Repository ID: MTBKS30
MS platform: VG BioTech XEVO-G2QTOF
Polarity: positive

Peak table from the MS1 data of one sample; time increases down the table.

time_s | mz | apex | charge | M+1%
615 | 113.016 | 5.0e2 | - | -
616 | 283.264 | 6.2e2 | - | -
617 | 139.988 | 7.1e2 | - | -
619 | 184.982 | 6.6e2 | - | -
620 | 90.506 | 6.5e2 | - | -
622 | 113.016 | 5.0e2 | - | -
623 | 223.985 | 5.2e2 | - | -
623 | 283.265 | 5.2e2 | - | -
625 | 283.261 | 5.1e2 | 1 | 27
626 | 283.264 | 6.6e2 | - | -
627 | 283.260 | 5.6e2 | 1 | 15
628 | 90.506 | 7.2e2 | 1 | 9
628 | 139.985 | 4.9e2 | - | -
634 | 283.263 | 6.2e2 | - | -
636 | 90.508 | 5.3e2 | - | -
637 | 90.505 | 6.0e2 | - | -
638 | 283.267 | 5.3e2 | - | -
640 | 283.264 | 6.3e2 | - | -
640 | 113.017 | 5.4e2 | - | -
642 | 184.985 | 9.6e2 | - | -
643 | 111.521 | 6.6e2 | - | -
643 | 113.015 | 5.0e2 | - | -
644 | 112.518 | 5.1e2 | - | -
644 | 90.506 | 6.8e2 | - | -
645 | 139.987 | 8.6e2 | - | -
645 | 113.018 | 5.6e2 | - | -
648 | 1214.515 | 6.2e2 | - | -
650 | 639.437 | 5.8e2 | - | -
651 | 639.427 | 5.7e2 | 1 | 46
652 | 224.162 | 7.3e2 | - | -
652 | 255.232 | 6.3e2 | - | -
652 | 268.274 | 8.0e2 | - | -
652 | 609.262 | 7.8e2 | - | -
653 | 570.592 | 6.6e2 | - | -
653 | 609.262 | 7.0e2 | - | -
653 | 181.121 | 6.1e2 | - | -
653 | 547.364 | 5.8e2 | - | -
654 | 466.405 | 4.9e2 | - | -
654 | 297.241 | 5.9e2 | - | -
654 | 153.128 | 5.1e2 | - | -
654 | 639.279 | 6.7e2 | - | -
654 | 268.270 | 1.1e3 | - | -
654 | 606.229 | 5.2e2 | - | -
654 | 622.284 | 5.0e2 | - | -
654 | 526.434 | 5.5e2 | - | -
654 | 482.406 | 5.5e2 | - | -
656 | 623.282 | 1.1e3 | 1 | 41
656 | 622.273 | 7.6e2 | - | -
656 | 421.352 | 5.3e2 | - | -
656 | 377.326 | 1.1e3 | - | -
656 | 352.318 | 6.6e2 | - | -
656 | 653.446 | 1.4e3 | 1 | 33
656 | 622.274 | 9.3e2 | - | -
656 | 600.415 | 6.9e2 | 1 | 30
656 | 268.271 | 1.1e3 | - | -
656 | 279.230 | 6.2e2 | - | -
656 | 255.232 | 5.6e2 | - | -
656 | 627.664 | 8.7e2 | - | -
656 | 383.258 | 5.3e2 | - | -
657 | 617.415 | 1.0e3 | 1 | 50
657 | 317.210 | 8.1e2 | - | -
657 | 599.429 | 5.2e2 | - | -
657 | 609.281 | 6.7e2 | - | -
657 | 633.429 | 6.2e2 | - | -
657 | 616.412 | 1.2e3 | - | -
657 | 599.408 | 1.3e3 | 1 | 49
657 | 591.386 | 5.6e2 | - | -
657 | 110.019 | 5.1e2 | - | -
657 | 609.268 | 1.2e3 | - | -
657 | 633.416 | 8.4e2 | - | -
657 | 383.251 | 6.1e2 | - | -
657 | 415.283 | 5.0e2 | - | -
657 | 381.241 | 5.0e2 | - | -
657 | 181.122 | 1.5e3 | - | -
657 | 633.405 | 5.4e2 | - | -
657 | 653.442 | 5.3e2 | - | -
657 | 599.419 | 1.0e3 | - | -
657 | 621.248 | 6.8e2 | - | -
657 | 608.245 | 5.5e2 | - | -
658 | 482.404 | 8.0e2 | - | -
658 | 142.120 | 9.6e2 | - | -
658 | 615.403 | 7.7e2 | - | -
658 | 608.266 | 6.2e2 | - | -
658 | 616.402 | 6.3e2 | - | -
658 | 598.633 | 5.0e2 | - | -
658 | 620.263 | 9.6e2 | - | -
658 | 626.660 | 7.5e2 | 1 | 58
658 | 102.129 | 5.3e2 | - | -
658 | 377.319 | 7.0e2 | - | -
658 | 503.331 | 5.7e2 | - | -
658 | 297.244 | 5.0e2 | - | -
659 | 149.023 | 9.3e2 | - | -
659 | 653.295 | 1.4e3 | 1 | 40
659 | 255.229 | 5.1e2 | - | -
659 | 653.263 | 8.8e2 | - | -
659 | 653.310 | 7.6e2 | 1 | 56
659 | 622.286 | 5.6e2 | - | -
659 | 377.326 | 1.0e3 | 1 | 16
659 | 636.270 | 5.8e2 | - | -
660 | 181.124 | 7.6e2 | - | -
660 | 284.266 | 1.2e3 | - | -
660 | 377.322 | 8.2e2 | 1 | 20
661 | 777.234 | 6.7e2 | - | -
661 | 693.179 | 1.1e3 | - | -
661 | 752.220 | 5.9e2 | 1 | 38
661 | 377.322 | 5.8e2 | - | -
661 | 731.141 | 5.6e2 | 1 | 54
661 | 777.250 | 1.4e3 | 1 | 55
661 | 710.210 | 6.6e2 | 1 | 50
661 | 255.232 | 5.9e2 | - | -
661 | 639.272 | 7.1e2 | - | -
661 | 146.979 | 5.6e2 | - | -
661 | 626.655 | 5.3e2 | 1 | 34
662 | 171.148 | 7.5e2 | - | -
662 | 694.183 | 5.7e2 | - | -
662 | 225.167 | 5.4e2 | - | -
662 | 284.265 | 6.0e2 | - | -
662 | 653.289 | 5.6e2 | - | -
662 | 281.247 | 1.5e3 | - | -
662 | 622.282 | 7.3e2 | - | -
663 | 339.344 | 1.5e3 | - | -
663 | 653.296 | 1.0e3 | - | -
663 | 356.351 | 5.2e2 | - | -
663 | 620.279 | 5.2e2 | - | -
663 | 622.272 | 9.7e2 | - | -
663 | 267.268 | 1.4e3 | - | -
663 | 611.300 | 7.2e2 | - | -
664 | 793.222 | 5.8e2 | - | -
664 | 793.233 | 8.1e2 | - | -
664 | 225.167 | 5.7e2 | - | -
665 | 626.261 | 7.7e2 | - | -
665 | 171.145 | 6.4e2 | - | -
665 | 226.180 | 5.3e2 | - | -
665 | 653.297 | 6.4e2 | - | -
665 | 625.272 | 1.4e3 | - | -
665 | 283.264 | 6.8e2 | - | -
666 | 637.277 | 6.3e2 | - | -
666 | 669.267 | 8.5e2 | - | -
666 | 1280.502 | 7.9e2 | - | -
666 | 636.256 | 5.7e2 | - | -
666 | 654.261 | 7.1e2 | - | -
666 | 622.208 | 6.1e2 | - | -
666 | 1279.486 | 8.4e2 | 1 | 68
666 | 281.243 | 5.9e2 | - | -
666 | 637.264 | 1.3e3 | - | -
666 | 1240.529 | 9.7e2 | - | -
666 | 670.266 | 8.7e2 | - | -
666 | 793.242 | 5.3e2 | - | -
667 | 670.245 | 5.2e2 | - | -
667 | 654.249 | 5.0e2 | - | -
667 | 611.288 | 8.2e2 | - | -
667 | 225.169 | 5.3e2 | - | -
667 | 654.269 | 1.1e3 | - | -
667 | 1231.541 | 5.6e2 | 1 | 37
667 | 652.281 | 5.3e2 | - | -
667 | 130.158 | 5.0e2 | - | -
668 | 660.228 | 7.6e2 | - | -
668 | 607.262 | 6.7e2 | - | -
668 | 655.293 | 5.5e2 | - | -
668 | 1230.542 | 1.4e3 | - | -
668 | 283.282 | 5.8e2 | - | -
668 | 654.302 | 1.0e3 | - | -
668 | 653.249 | 8.6e2 | 1 | 41
668 | 282.218 | 6.4e2 | - | -
668 | 354.410 | 5.6e2 | - | -
668 | 226.178 | 5.0e2 | - | -
668 | 1230.519 | 1.0e3 | - | -
668 | 660.221 | 6.6e2 | - | -
668 | 651.298 | 5.6e2 | - | -
668 | 282.223 | 6.9e2 | 1 | 31
668 | 612.276 | 5.1e2 | - | -
668 | 639.272 | 5.0e2 | - | -
669 | 660.241 | 6.0e2 | - | -
669 | 171.148 | 6.1e2 | - | -
669 | 226.179 | 5.6e2 | - | -
669 | 653.289 | 1.3e3 | - | -
669 | 611.277 | 1.6e3 | - | -
669 | 283.263 | 5.0e2 | - | -
670 | 1214.539 | 1.2e3 | - | -
670 | 1213.554 | 5.4e2 | - | -
670 | 171.151 | 5.1e2 | - | -
670 | 146.980 | 8.0e2 | - | -
670 | 1213.531 | 1.3e3 | - | -
670 | 657.252 | 1.3e3 | - | -
671 | 681.258 | 5.9e2 | - | -
671 | 642.263 | 1.2e3 | - | -
671 | 632.229 | 6.7e2 | - | -
671 | 273.130 | 6.2e2 | - | -
671 | 653.258 | 5.2e2 | - | -
671 | 1213.551 | 7.0e2 | - | -
671 | 1223.504 | 6.0e2 | - | -
671 | 607.257 | 1.1e3 | - | -
671 | 659.265 | 6.1e2 | - | -
671 | 626.272 | 1.1e3 | - | -
671 | 639.260 | 9.4e2 | - | -
672 | 1188.552 | 1.2e3 | 1 | 17
672 | 607.248 | 8.1e2 | - | -
672 | 657.258 | 1.4e3 | - | -
672 | 657.274 | 7.1e2 | - | -
672 | 1215.538 | 5.6e2 | 1 | 34
672 | 624.252 | 7.5e2 | - | -
672 | 642.277 | 6.4e2 | - | -
673 | 623.240 | 5.1e2 | - | -
673 | 271.274 | 1.6e3 | 1 | 23
673 | 632.236 | 8.8e2 | - | -
673 | 609.255 | 7.6e2 | - | -
673 | 657.285 | 7.4e2 | - | -
673 | 1187.522 | 6.7e2 | - | -
673 | 625.255 | 6.8e2 | - | -
673 | 593.224 | 6.8e2 | - | -
673 | 639.271 | 6.9e2 | - | -
673 | 622.287 | 6.3e2 | - | -
673 | 153.138 | 5.8e2 | - | -
674 | 354.407 | 5.6e2 | - | -
674 | 599.410 | 1.5e3 | 1 | 38
674 | 479.290 | 5.5e2 | - | -
674 | 225.167 | 9.5e2 | - | -
674 | 661.409 | 8.1e2 | - | -
674 | 299.203 | 6.9e2 | - | -
674 | 226.179 | 5.7e2 | - | -
674 | 641.276 | 5.2e2 | - | -
674 | 622.275 | 1.1e3 | - | -
674 | 171.149 | 5.6e2 | - | -
674 | 181.122 | 1.0e3 | 1 | 18
674 | 184.133 | 5.1e2 | - | -
675 | 621.288 | 8.1e2 | - | -
675 | 207.158 | 5.5e2 | - | -
676 | 623.277 | 7.8e2 | - | -
676 | 245.114 | 6.7e2 | - | -
676 | 354.411 | 5.1e2 | - | -
676 | 240.162 | 5.5e2 | - | -
677 | 622.271 | 6.2e2 | - | -
677 | 171.147 | 5.7e2 | - | -
677 | 621.270 | 1.3e3 | - | -
677 | 422.294 | 6.4e2 | - | -
677 | 384.347 | 1.0e3 | - | -
678 | 422.302 | 1.2e3 | - | -
678 | 153.138 | 6.6e2 | - | -
678 | 245.114 | 6.4e2 | - | -
678 | 339.336 | 5.4e2 | - | -
679 | 624.284 | 1.5e3 | - | -
679 | 599.414 | 1.0e3 | - | -
679 | 622.290 | 9.7e2 | - | -
679 | 171.148 | 5.8e2 | - | -
679 | 622.278 | 1.2e3 | - | -
680 | 661.250 | 1.0e3 | - | -
680 | 621.267 | 9.3e2 | - | -
680 | 594.273 | 8.9e2 | - | -
680 | 594.294 | 6.1e2 | - | -
681 | 226.178 | 6.1e2 | - | -
681 | 240.160 | 5.6e2 | - | -
681 | 594.280 | 1.1e3 | - | -
681 | 104.107 | 8.7e2 | - | -
681 | 225.168 | 6.5e2 | - | -
681 | 245.114 | 6.6e2 | - | -
681 | 525.223 | 6.3e2 | - | -
681 | 422.310 | 5.2e2 | - | -
681 | 128.107 | 1.1e3 | - | -
682 | 112.087 | 5.0e2 | - | -
682 | 594.286 | 5.9e2 | - | -
683 | 153.136 | 5.4e2 | - | -
683 | 354.409 | 5.0e2 | - | -
683 | 651.276 | 1.5e3 | - | -
683 | 1252.509 | 8.1e2 | - | -
684 | 128.106 | 7.7e2 | - | -
684 | 652.283 | 1.5e3 | - | -
684 | 673.298 | 6.2e2 | - | -
684 | 673.286 | 6.1e2 | 1 | 33
684 | 1212.559 | 5.2e2 | - | -
684 | 637.272 | 5.6e2 | - | -
684 | 1229.572 | 5.2e2 | 1 | 57
685 | 608.238 | 1.2e3 | - | -
685 | 638.279 | 1.0e3 | - | -
685 | 1258.574 | 6.1e2 | - | -
685 | 1212.575 | 9.0e2 | - | -
685 | 657.291 | 9.0e2 | - | -
685 | 671.274 | 8.5e2 | - | -
685 | 274.138 | 1.3e3 | - | -
685 | 624.291 | 7.4e2 | 1 | 27
685 | 657.280 | 6.4e2 | - | -
685 | 638.268 | 1.1e3 | - | -
685 | 694.287 | 7.3e2 | - | -
685 | 647.265 | 6.2e2 | - | -
685 | 673.293 | 5.6e2 | 1 | 42
685 | 621.275 | 7.1e2 | - | -
685 | 652.306 | 5.5e2 | - | -
687 | 623.295 | 5.6e2 | - | -
687 | 104.106 | 5.2e2 | - | -
687 | 639.274 | 7.6e2 | - | -
687 | 655.272 | 1.0e3 | - | -
687 | 637.306 | 1.6e3 | 1 | 35
687 | 593.279 | 5.9e2 | - | -
688 | 675.258 | 6.3e2 | - | -
688 | 245.115 | 8.5e2 | - | -
688 | 104.108 | 6.1e2 | - | -
688 | 338.343 | 5.2e2 | - | -
688 | 146.981 | 5.4e2 | - | -
689 | 647.249 | 5.3e2 | 1 | 27
689 | 281.295 | 1.4e3 | 1 | 23
689 | 310.311 | 6.5e2 | - | -
689 | 289.141 | 5.3e2 | - | -
689 | 128.107 | 8.7e2 | - | -
689 | 153.138 | 6.9e2 | - | -
689 | 637.316 | 6.4e2 | - | -
689 | 653.304 | 5.5e2 | 1 | 38
689 | 284.293 | 7.2e2 | - | -
689 | 606.295 | 8.1e2 | - | -
690 | 279.161 | 7.3e2 | - | -
690 | 167.034 | 6.7e2 | - | -
690 | 606.284 | 7.8e2 | - | -
691 | 941.620 | 1.6e3 | 1 | 52
691 | 985.645 | 8.1e2 | - | -
691 | 609.289 | 6.4e2 | - | -
691 | 942.642 | 5.7e2 | 1 | 67
691 | 490.291 | 6.3e2 | - | -
691 | 146.980 | 5.3e2 | - | -
692 | 942.607 | 7.1e2 | - | -
692 | 721.508 | 8.8e2 | - | -
692 | 810.550 | 8.4e2 | - | -
692 | 490.287 | 6.2e2 | 2 | 35
692 | 897.577 | 1.2e3 | - | -
692 | 898.610 | 8.1e2 | 1 | 41
692 | 810.534 | 7.5e2 | - | -
692 | 854.582 | 8.5e2 | - | -
693 | 898.590 | 1.2e3 | - | -
693 | 810.527 | 6.7e2 | - | -
693 | 512.305 | 6.1e2 | 2 | 49
693 | 766.519 | 1.1e3 | - | -
693 | 700.561 | 7.1e2 | 1 | 47
693 | 811.543 | 5.4e2 | - | -
694 | 354.409 | 5.4e2 | - | -
694 | 612.511 | 5.6e2 | - | -
694 | 788.611 | 5.2e2 | - | -
694 | 854.571 | 1.1e3 | - | -
694 | 722.500 | 8.8e2 | - | -
694 | 490.294 | 6.0e2 | - | -
694 | 130.158 | 5.4e2 | - | -
695 | 898.596 | 1.1e3 | - | -
695 | 898.581 | 7.3e2 | - | -
695 | 810.541 | 8.8e2 | - | -
695 | 678.466 | 8.7e2 | 1 | 70
695 | 429.236 | 7.6e2 | - | -
695 | 612.504 | 8.7e2 | - | -
695 | 898.609 | 6.1e2 | - | -
695 | 656.550 | 5.7e2 | - | -
695 | 245.117 | 1.0e3 | - | -
695 | 767.514 | 5.9e2 | - | -
695 | 678.459 | 8.9e2 | - | -
696 | 656.532 | 9.5e2 | - | -
696 | 429.242 | 6.6e2 | - | -
696 | 568.479 | 6.6e2 | - | -
696 | 700.552 | 7.6e2 | - | -
696 | 854.564 | 8.6e2 | - | -
696 | 810.541 | 8.0e2 | - | -
696 | 634.449 | 6.3e2 | 1 | 40
696 | 608.281 | 6.9e2 | - | -
696 | 786.469 | 6.8e2 | - | -
696 | 146.979 | 5.0e2 | - | -
696 | 678.467 | 1.0e3 | - | -
696 | 941.611 | 7.0e2 | - | -
696 | 457.320 | 5.3e2 | - | -
697 | 765.534 | 1.2e3 | - | -
697 | 853.551 | 1.0e3 | - | -
697 | 853.596 | 8.0e2 | - | -
697 | 677.476 | 1.6e3 | - | -
697 | 785.458 | 1.3e3 | - | -
697 | 645.244 | 5.4e2 | - | -
697 | 721.468 | 1.1e3 | - | -
697 | 897.575 | 1.0e3 | - | -
697 | 766.491 | 5.2e2 | - | -
697 | 677.451 | 1.7e3 | - | -
697 | 897.620 | 6.6e2 | - | -
697 | 245.119 | 7.4e2 | - | -
697 | 546.377 | 5.2e2 | - | -
697 | 721.493 | 1.4e3 | - | -
697 | 590.411 | 6.3e2 | - | -
697 | 413.307 | 6.6e2 | - | -
697 | 501.369 | 5.8e2 | - | -
697 | 897.588 | 1.5e3 | 1 | 43
697 | 545.380 | 1.4e3 | - | -
697 | 501.352 | 1.2e3 | - | -
697 | 678.453 | 6.3e2 | - | -
697 | 656.533 | 6.1e2 | - | -
697 | 146.979 | 5.1e2 | - | -
698 | 722.501 | 5.7e2 | - | -
698 | 153.137 | 5.6e2 | - | -
698 | 413.301 | 7.7e2 | - | -
698 | 785.455 | 1.1e3 | - | -
698 | 721.484 | 1.5e3 | 1 | 39
698 | 524.454 | 5.0e2 | - | -
698 | 589.403 | 1.2e3 | - | -
698 | 809.525 | 1.0e3 | - | -
699 | 941.635 | 5.4e2 | - | -
699 | 766.510 | 5.7e2 | 1 | 59
699 | 633.447 | 1.0e3 | - | -
699 | 130.158 | 6.0e2 | - | -
699 | 941.616 | 6.8e2 | - | -
699 | 589.411 | 1.1e3 | - | -
699 | 413.303 | 6.3e2 | - | -
699 | 645.255 | 5.2e2 | 1 | 43
